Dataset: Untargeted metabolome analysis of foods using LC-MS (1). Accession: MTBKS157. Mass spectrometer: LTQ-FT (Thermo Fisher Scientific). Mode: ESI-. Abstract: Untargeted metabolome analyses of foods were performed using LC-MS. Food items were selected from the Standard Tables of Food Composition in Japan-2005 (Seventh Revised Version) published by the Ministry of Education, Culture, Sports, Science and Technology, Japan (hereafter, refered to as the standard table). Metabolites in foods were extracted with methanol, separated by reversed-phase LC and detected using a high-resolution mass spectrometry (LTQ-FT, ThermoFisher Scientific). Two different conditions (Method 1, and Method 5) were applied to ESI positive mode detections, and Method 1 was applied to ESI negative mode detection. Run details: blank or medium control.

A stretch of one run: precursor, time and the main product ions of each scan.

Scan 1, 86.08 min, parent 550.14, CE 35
- major [15-100%]: 201.84	219.94	454.23	514.13	532.44
- minor [0-15%]: 197.74	225.19	237.00	318.23	369.39	403.66	424.45	437.11	447.15	449.30	460.33	478.16	489.94	490.75	499.47	504.28	511.27	531.16	533.35	535.43	549.88

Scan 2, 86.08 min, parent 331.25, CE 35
- major [15-100%]: 313.24
- minor [0-15%]: 234.98	251.14	268.18	269.34	285.10	287.12	295.31	304.92	313.96

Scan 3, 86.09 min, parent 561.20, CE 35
- major [15-100%]: 447.23	515.17	542.45	543.24
- minor [0-15%]: 406.07	411.19	413.68	418.03	419.99	423.58	453.51	455.00	457.94	465.63	473.19	488.10	499.37	503.00	506.68	507.31	514.38	522.88	525.16	538.40	541.10	544.23

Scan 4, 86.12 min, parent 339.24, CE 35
- major [15-100%]: 321.27	323.36
- minor [0-15%]: 183.07	295.28

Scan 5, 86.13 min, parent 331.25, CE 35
- major [15-100%]: 313.18
- minor [0-15%]: 253.61	268.31	269.30	285.01	287.05	295.37	297.41	313.92

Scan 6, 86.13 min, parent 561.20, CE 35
- major [15-100%]: 235.97	397.48	415.36	459.33	476.11	514.42	515.24	517.10	519.13	524.04	541.09	543.04
- minor [0-15%]: 193.92	201.03	253.26	256.13	266.79	269.75	303.96	352.54	363.35	369.64	376.32	447.22	449.50	465.41	475.14	525.41

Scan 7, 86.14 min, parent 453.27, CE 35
- major [15-100%]: 407.42
- minor [0-15%]: 409.13	417.53	434.96

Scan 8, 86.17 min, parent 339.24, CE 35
- major [15-100%]: 321.27	323.23
- minor [0-15%]: 183.02	295.20

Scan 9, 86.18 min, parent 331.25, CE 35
- major [15-100%]: 284.78	313.21
- minor [0-15%]: 261.16	268.23	269.26	287.15	289.11	295.12	302.37	314.28

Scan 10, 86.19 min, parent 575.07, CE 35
- major [15-100%]: 299.13	501.05	528.26	530.65	531.28	556.57	565.69
- minor [0-15%]: 223.05	243.89	318.54	321.81	344.93	360.98	446.97	449.25	478.28	483.69	519.25	520.21	529.11	539.54	557.46	558.18

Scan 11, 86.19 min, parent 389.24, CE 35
- major [15-100%]: 371.23	372.37
- minor [0-15%]: 156.99	213.19	269.05	309.26	339.31	342.73	343.38	345.36	353.33	369.51	373.22	374.55	389.41

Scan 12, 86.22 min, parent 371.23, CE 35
- major [15-100%]: 335.26	353.27
- minor [0-15%]: 277.20	327.08	337.07	355.39

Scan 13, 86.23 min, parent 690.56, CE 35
- major [15-100%]: 404.06	475.42	500.31	581.96	594.44	615.63	628.40	654.36	672.48	673.32
- minor [0-15%]: 315.52	388.20	514.15	580.07	598.31	624.53	631.71	636.46	645.16	648.16

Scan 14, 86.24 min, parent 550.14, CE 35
- major [15-100%]: 202.01	219.91	221.83	403.53	436.35	455.53	456.26	477.51	493.11	505.65	506.48	507.19	509.25	516.49	534.18
- minor [0-15%]: 203.94	289.21	298.05	329.31	451.32	479.64	508.29	513.66	514.26	515.70	533.18	535.21	537.56

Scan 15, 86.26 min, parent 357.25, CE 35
- major [15-100%]: 339.25	341.20
- minor [0-15%]: 201.04	229.09	243.21	271.39	285.33	297.18	299.30	311.16	315.23	323.25

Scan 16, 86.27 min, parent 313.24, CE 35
- major [15-100%]: 197.23	199.12	251.39	253.17	269.30	295.36	297.22
- minor [0-15%]: 183.22	209.36	231.15	265.14	266.76	267.51	268.69	277.27	294.72

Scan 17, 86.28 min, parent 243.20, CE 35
- major [15-100%]: 149.23	181.18	197.16	199.11	225.14	225.97	227.15
- minor [0-15%]: 92.79	145.08	161.91	175.19	211.09	216.20	223.24	243.20

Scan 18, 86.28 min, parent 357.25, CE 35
- major [15-100%]: 341.28
- minor [0-15%]: 343.26

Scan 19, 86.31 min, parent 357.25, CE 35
- major [15-100%]: 339.29	341.32
- minor [0-15%]: 285.23	323.27

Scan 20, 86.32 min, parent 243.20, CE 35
- major [15-100%]: 149.10	181.12	197.10	199.09	215.25	225.07	225.81	227.07
- minor [0-15%]: 74.79	129.03	155.22	156.89	171.01	183.09	195.24	199.98	203.08	205.69	206.99	207.86	211.12	223.38

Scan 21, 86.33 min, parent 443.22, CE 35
- major [15-100%]: 353.40	355.49	387.41	388.52	397.20	398.71	399.36	406.93	424.57	425.36	426.07
- minor [0-15%]: 176.01	265.24	269.11	273.17	315.19	317.00	340.57	344.21	345.54	349.45	358.94	401.77	407.98	416.37	427.38	442.87	443.49

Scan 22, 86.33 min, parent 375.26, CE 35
- major [15-100%]: 329.20	343.29	357.16	358.52	359.24
- minor [0-15%]: 215.01	227.06	313.55	317.24	319.02	330.89	331.90	339.14	353.93	366.45

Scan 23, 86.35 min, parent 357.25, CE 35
- major [15-100%]: 339.29	341.33
- minor [0-15%]: 215.08	243.26	271.31	285.25	297.26	299.31	313.15	321.30	323.34

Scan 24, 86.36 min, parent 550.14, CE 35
- major [15-100%]: 203.88	219.83	221.79	455.25	456.28	514.44	516.38
- minor [0-15%]: 202.84	220.89	268.18	305.00	352.10	386.58	405.11	437.71	454.27	505.61	506.47	507.20	509.41	515.35	523.60	528.62	529.42	533.15	534.00	534.81	537.35

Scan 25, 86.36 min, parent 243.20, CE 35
- major [15-100%]: 197.14	199.19	225.00	225.89	227.13
- minor [0-15%]: 92.89	183.10	228.79

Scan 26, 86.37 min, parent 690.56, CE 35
- major [15-100%]: 380.25	543.17	574.37	644.02	646.40	654.09	654.79	655.42	658.33	670.93	672.18	673.22	681.09
- minor [0-15%]: 206.87	301.34	311.33	405.33	416.02	420.34	426.13	570.39	582.33	597.80	605.58	618.12	625.32	667.39	674.81

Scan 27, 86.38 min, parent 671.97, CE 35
- major [15-100%]: 255.28	337.35	341.35	343.39	346.50	390.21	485.14	531.76	557.94	576.09	596.93	625.58	626.65	627.30	635.67	636.57	646.73	648.71	653.58	654.53	655.27
- minor [0-15%]: 342.24	366.04	376.02	549.78	573.15	610.02	641.24

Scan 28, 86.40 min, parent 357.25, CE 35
- major [15-100%]: 341.24
- minor [0-15%]: 343.10

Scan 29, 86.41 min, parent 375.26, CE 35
- major [15-100%]: 343.30	357.24	359.19
- minor [0-15%]: 111.10	196.88	211.14	239.08	257.32	261.06	271.17	287.86	311.32	315.18	325.22	329.02	339.27	347.36	354.93	358.20

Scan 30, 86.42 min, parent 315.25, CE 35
- major [15-100%]: 253.25	271.25	297.18
- minor [0-15%]: 184.23	199.04	204.81	241.47	242.76	247.03	253.96	255.44	269.20	279.23	295.34	296.39	297.94

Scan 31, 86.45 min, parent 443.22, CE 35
- major [15-100%]: 335.37	337.42	353.12	369.34	387.36	388.31	389.20	397.26	398.40	407.46	425.34
- minor [0-15%]: 163.14	219.73	267.33	273.30	287.30	339.14	353.74	355.38	370.58	385.22	390.19	399.53	400.28	406.80	414.91	426.26	428.34

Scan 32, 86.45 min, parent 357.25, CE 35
- major [15-100%]: 341.28
- minor [0-15%]: 343.33

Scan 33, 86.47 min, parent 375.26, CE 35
- major [15-100%]: 331.00	339.32	343.37	357.31	359.35
- minor [0-15%]: 150.78	162.26	197.09	229.80	251.81	257.35	271.15	277.25	297.45	307.13	313.18	314.70	320.33	325.71	329.38	332.99	341.32	347.23	358.03

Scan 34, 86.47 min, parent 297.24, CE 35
- major [15-100%]: 253.34	261.84	279.15
- minor [0-15%]: 183.15	184.03	225.34	239.16	255.22	280.17	281.10

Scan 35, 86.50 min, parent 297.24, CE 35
- major [15-100%]: 253.20	261.96	279.23
- minor [0-15%]: 183.11	225.29	229.33	239.01	251.07	267.32	268.15	280.01	281.09

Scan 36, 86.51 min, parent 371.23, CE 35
- major [15-100%]: 353.25
- minor [0-15%]: 287.11	297.17	325.22	327.24	334.33	335.31	336.28	351.58	355.29

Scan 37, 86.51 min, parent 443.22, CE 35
- major [15-100%]: 253.13	317.33	335.50	337.41	353.26	387.46	388.50	397.49	399.54	406.40	407.21	414.67	424.34	425.28	426.02
- minor [0-15%]: 173.17	190.83	221.09	255.19	269.02	294.53	331.08	348.12	355.42	378.97	389.52	416.99	434.93

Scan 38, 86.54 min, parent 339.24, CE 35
- major [15-100%]: 321.27	323.34
- minor [0-15%]: 183.05	295.17	310.98

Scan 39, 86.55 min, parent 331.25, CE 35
- major [15-100%]: 313.25
- minor [0-15%]: 183.16	251.35	268.25	269.44	285.09	287.09	289.08	295.54	311.08	314.29	315.13

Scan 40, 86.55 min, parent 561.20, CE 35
- major [15-100%]: 222.92	386.27	413.72	453.20	475.45	487.35	488.67	497.22	501.22	507.40	514.38	515.18	516.42	517.13	525.15	542.94	543.66	545.96
- minor [0-15%]: 241.21	260.89	276.23	331.88	419.95	425.91	445.62	447.57	473.42	502.52

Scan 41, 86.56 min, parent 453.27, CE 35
- major [15-100%]: 407.36
- minor [0-15%]: 435.10

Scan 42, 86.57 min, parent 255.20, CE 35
- major [15-100%]: 211.18	237.21
- minor [0-15%]: 82.93	171.09	183.21	193.01	238.16

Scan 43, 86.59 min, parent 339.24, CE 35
- major [15-100%]: 321.23	323.25
- minor [0-15%]: 183.05	184.12	295.18	322.06

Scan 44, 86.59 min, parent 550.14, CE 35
- major [15-100%]: 201.84	219.87	454.33	504.32	514.22
- minor [0-15%]: 383.26	391.32	412.57	453.56	477.26	485.67	506.28	512.11	531.82	532.88	536.08

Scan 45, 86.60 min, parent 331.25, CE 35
- major [15-100%]: 313.20
- minor [0-15%]: 235.16	239.48	251.30	268.04	269.25	285.13	287.16	299.38

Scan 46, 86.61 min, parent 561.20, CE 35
- major [15-100%]: 473.04	514.29	515.20	517.46	543.42	551.91
- minor [0-15%]: 206.90	242.97	333.28	338.11	344.19	431.30	438.97	460.45	465.33	475.19	482.21	493.18	499.13	501.88	513.19	516.59	529.78	533.54	539.22	541.94	546.30	553.15

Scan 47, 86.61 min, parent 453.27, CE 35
- major [15-100%]: 407.43	435.10
- minor [0-15%]: 200.89	409.03	417.03	436.08

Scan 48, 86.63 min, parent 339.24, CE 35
- major [15-100%]: 321.24	323.36
- minor [0-15%]: 183.01	295.30

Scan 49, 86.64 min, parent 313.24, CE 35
- major [15-100%]: 197.18	251.25	253.20	267.30	269.22	295.19
- minor [0-15%]: 193.05	199.20	210.94	213.38	235.24	255.31	268.16	277.17	297.15

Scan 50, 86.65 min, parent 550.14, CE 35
- major [15-100%]: 201.81	220.00	454.32	514.22	531.50
- minor [0-15%]: 166.81	415.35	430.39	469.37	496.36	503.63	505.41	510.15	511.15	512.36	513.29	519.42	532.26	533.34	540.71

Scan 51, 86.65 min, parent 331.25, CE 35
- major [15-100%]: 285.14	313.26
- minor [0-15%]: 239.25	243.11	251.21	253.29	268.19	269.30	287.00	295.13	298.06	301.10
